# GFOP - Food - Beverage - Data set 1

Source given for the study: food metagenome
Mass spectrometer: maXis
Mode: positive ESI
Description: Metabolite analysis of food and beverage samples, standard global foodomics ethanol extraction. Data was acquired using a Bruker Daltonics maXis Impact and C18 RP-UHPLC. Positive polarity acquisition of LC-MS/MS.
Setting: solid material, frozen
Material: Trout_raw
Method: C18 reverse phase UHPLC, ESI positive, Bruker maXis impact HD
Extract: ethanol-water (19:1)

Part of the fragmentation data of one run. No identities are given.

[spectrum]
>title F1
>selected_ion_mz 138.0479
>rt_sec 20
m/z (Th)              Relative intensity
119.0348              1000
110.0343              949
94.0398               211
92.0245               116
138.0466              114
82.0402               109
120.0374              69
111.0368              62
120.0201              56

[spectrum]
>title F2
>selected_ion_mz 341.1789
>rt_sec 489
m/z (Th)              Relative intensity
341.1789              1000
241.0745              73
229.0756              63
251.0954              63
211.0643              53
183.0327              46
201.0441              45
223.0595              45
146.9997              34
250.0894              34

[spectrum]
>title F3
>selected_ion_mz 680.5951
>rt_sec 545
m/z (Th)              Relative intensity
680.5954              1000
184.0723              335
478.3275              47

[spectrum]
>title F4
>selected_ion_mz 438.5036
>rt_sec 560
m/z (Th)              Relative intensity
438.5052              1000
184.0693              48

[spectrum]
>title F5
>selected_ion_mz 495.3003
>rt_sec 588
m/z (Th)              Relative intensity
495.2987              1000
270.3138              68
492.5477              40
242.2876              40
493.5516              40
184.0738              36
492.4696              25

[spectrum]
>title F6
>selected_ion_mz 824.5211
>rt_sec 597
m/z (Th)              Relative intensity
184.0729              1000
683.5049              436
684.5060              215
645.4870              151
769.4750              122
637.5181              77
822.5992              75
385.2746              67
146.9814              64
185.0752              62

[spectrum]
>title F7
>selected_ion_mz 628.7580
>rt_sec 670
m/z (Th)              Relative intensity
628.7626              1000
585.5525              55

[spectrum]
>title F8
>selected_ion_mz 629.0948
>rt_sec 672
m/z (Th)              Relative intensity
629.0941              1000
628.7563              904
629.4279              733
629.5586              115
628.4153              93

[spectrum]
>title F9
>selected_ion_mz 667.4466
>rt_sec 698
m/z (Th)              Relative intensity
667.4493              1000
651.7748              50
87.0448               47
417.2443              46
665.5018              46

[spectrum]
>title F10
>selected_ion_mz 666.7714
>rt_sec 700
m/z (Th)              Relative intensity
666.7726              1000
651.7675              66
481.3046              64
510.5535              59
452.2947              56

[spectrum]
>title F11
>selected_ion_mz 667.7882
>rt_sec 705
m/z (Th)              Relative intensity
667.7890              1000
496.2689              57
117.0914              50
157.1206              48
510.5577              44

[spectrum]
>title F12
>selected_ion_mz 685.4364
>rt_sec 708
m/z (Th)              Relative intensity
685.4365              1000

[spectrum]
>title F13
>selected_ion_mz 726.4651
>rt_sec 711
m/z (Th)              Relative intensity
685.4362              1000
686.4393              476
687.4421              120
670.6099              76
671.6204              21

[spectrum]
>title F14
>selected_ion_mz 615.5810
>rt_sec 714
m/z (Th)              Relative intensity
615.5800              1000
615.4892              30

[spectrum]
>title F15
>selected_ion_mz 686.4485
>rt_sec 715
m/z (Th)              Relative intensity
686.4471              1000
671.1141              61
670.7732              42
481.8069              40
510.3401              31

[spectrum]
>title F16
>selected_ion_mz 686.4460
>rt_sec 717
m/z (Th)              Relative intensity
686.4476              1000
615.4974              222
670.7863              54
394.2506              49
616.5004              47
671.1013              43
683.4396              39
671.4514              35
481.3098              33

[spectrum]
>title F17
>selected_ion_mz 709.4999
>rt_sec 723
m/z (Th)              Relative intensity
641.5109              1000
642.5137              551
705.7942              141
706.1307              106
706.4720              85
184.0754              76
643.5061              68
686.8005              51
641.4248              45
687.4693              37

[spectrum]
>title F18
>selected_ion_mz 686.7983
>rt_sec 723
m/z (Th)              Relative intensity
686.8006              1000
615.4918              122
683.4207              80
496.3174              60

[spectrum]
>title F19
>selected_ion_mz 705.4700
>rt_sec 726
m/z (Th)              Relative intensity
705.4660              1000
184.0733              318
641.5158              170
539.3419              57

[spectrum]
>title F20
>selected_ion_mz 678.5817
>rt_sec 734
m/z (Th)              Relative intensity
678.5829              1000
677.4023              37
678.4509              34

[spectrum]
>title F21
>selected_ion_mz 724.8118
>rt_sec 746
m/z (Th)              Relative intensity
724.8096              1000
685.4369              247
649.4305              81
687.4381              79
452.2871              72
709.8078              70
686.4414              63
481.3037              62

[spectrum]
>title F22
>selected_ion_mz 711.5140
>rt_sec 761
m/z (Th)              Relative intensity
643.5310              1000
644.5291              357
645.5251              96
327.2268              47

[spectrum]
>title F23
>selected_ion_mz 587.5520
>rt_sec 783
m/z (Th)              Relative intensity
587.5505              1000

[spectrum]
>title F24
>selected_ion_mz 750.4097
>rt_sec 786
m/z (Th)              Relative intensity
709.3816              1000
711.3813              514
710.3864              454
712.3854              191
571.4711              59
695.4673              45
146.9815              43
184.0728              34
359.2581              34
713.3854              28
